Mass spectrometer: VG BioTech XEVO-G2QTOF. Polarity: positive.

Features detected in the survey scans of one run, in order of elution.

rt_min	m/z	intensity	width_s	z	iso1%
1.21	189.956	3.6e2	2	-	-
1.21	182.030	6.7e2	2	-	-
1.22	275.994	7.4e2	2	-	-
1.23	219.102	4.9e2	1	-	-
1.23	219.098	4.9e2	3	-	-
1.23	119.091	4.7e2	4	-	-
1.24	119.089	5.3e2	2	-	-
1.24	308.090	4.5e2	1	-	-
1.24	229.972	3.5e2	1	-	-
1.24	187.940	3.3e2	2	-	-
1.24	279.098	3.1e2	1	-	-
1.24	229.979	3.8e2	1	-	-
1.24	145.051	4.9e2	1	-	-
1.25	118.034	4.5e2	2	-	-
1.25	477.959	3.1e2	0	-	-
1.26	396.032	3.1e2	1	-	-
1.26	179.048	3.3e2	1	-	-
1.26	157.016	3.2e2	1	-	-
1.27	157.012	3.5e2	1	-	-
1.27	143.954	3.1e2	1	-	-
1.27	277.971	4.1e2	1	-	-
1.28	189.957	4.0e2	1	-	-
1.28	229.972	3.5e2	1	-	-
1.28	184.982	4.4e2	1	-	-
1.28	169.037	3.3e2	2	-	-
1.29	365.106	5.3e2	1	-	-
1.29	143.954	3.1e2	2	-	-
1.29	129.018	3.4e2	1	-	-
1.29	171.148	3.2e2	2	-	-
1.29	275.992	5.1e2	3	-	-
1.30	186.957	5.7e2	1	-	-
1.30	196.046	3.9e2	1	-	-
1.30	169.037	3.6e2	2	-	-
1.32	233.060	3.3e2	1	-	-
1.32	128.952	5.4e2	3	-	-
1.33	229.977	4.4e2	1	-	-
1.33	159.971	3.7e2	2	-	-
1.33	309.094	4.4e2	1	-	-
1.33	130.088	3.1e2	1	-	-
1.34	162.020	3.7e2	1	-	-
1.34	186.958	5.0e2	3	-	-
1.35	381.079	5.3e2	1	-	-
1.35	163.941	3.1e2	1	-	-
1.35	143.960	4.3e2	1	-	-
1.35	171.152	3.1e2	2	-	-
1.36	117.072	4.0e2	1	-	-
1.36	189.957	3.7e2	1	-	-
1.36	397.001	3.5e2	1	-	-
1.36	275.992	3.3e2	1	-	-
1.36	381.084	3.9e2	1	-	-
1.36	309.091	4.1e2	1	-	-
1.36	135.945	4.2e2	2	-	-
1.37	310.090	5.6e2	1	-	-
1.38	150.057	4.0e2	1	-	-
1.38	117.936	3.2e2	1	-	-
1.39	162.023	5.9e2	3	-	-
1.39	184.982	3.3e2	1	-	-
1.39	233.060	6.0e2	3	-	-
1.40	310.092	5.2e2	1	-	-
1.40	358.100	3.5e2	1	-	-
1.40	396.995	5.1e2	2	1	40
1.41	143.961	3.6e2	1	-	-
1.42	159.967	4.0e2	1	-	-
1.43	169.032	3.4e2	1	-	-
1.44	143.958	4.8e2	2	1	15
1.44	117.936	3.1e2	1	-	-
1.45	279.097	3.4e2	1	-	-
1.45	358.101	3.3e2	1	-	-
1.45	159.967	3.7e2	1	-	-
1.46	177.041	3.6e2	3	-	-
1.46	186.958	7.4e2	4	-	-
1.47	135.947	4.8e2	1	-	-
1.47	104.054	3.7e2	1	-	-
1.47	145.931	3.1e2	2	-	-
1.47	159.969	3.6e2	3	-	-
1.48	169.037	5.6e2	3	-	-
1.48	177.038	4.8e2	1	-	-
1.49	143.960	5.2e2	9	-	-
1.50	358.093	4.0e2	1	-	-
1.50	186.955	5.9e2	1	-	-
1.51	96.961	4.0e2	2	-	-
1.51	130.967	6.6e2	6	-	-
1.51	184.983	3.2e2	1	-	-
1.52	117.936	3.2e2	2	-	-
1.52	133.035	3.3e2	2	-	-
1.53	97.970	4.0e2	0	-	-
1.53	182.985	3.5e2	1	-	-
1.54	411.011	3.9e2	2	-	-
1.55	130.965	4.2e2	1	-	-
1.56	180.054	4.1e2	1	-	-
1.56	358.099	5.8e2	3	-	-
1.57	159.968	3.3e2	5	-	-
1.57	118.945	3.2e2	3	-	-
1.57	128.952	6.2e2	7	-	-
1.59	182.985	3.5e2	6	-	-
1.60	135.946	7.0e2	5	-	-
1.60	117.935	3.1e2	4	-	-
1.60	162.023	4.5e2	1	-	-
1.61	491.970	5.0e2	1	-	-
1.62	97.970	4.1e2	1	-	-
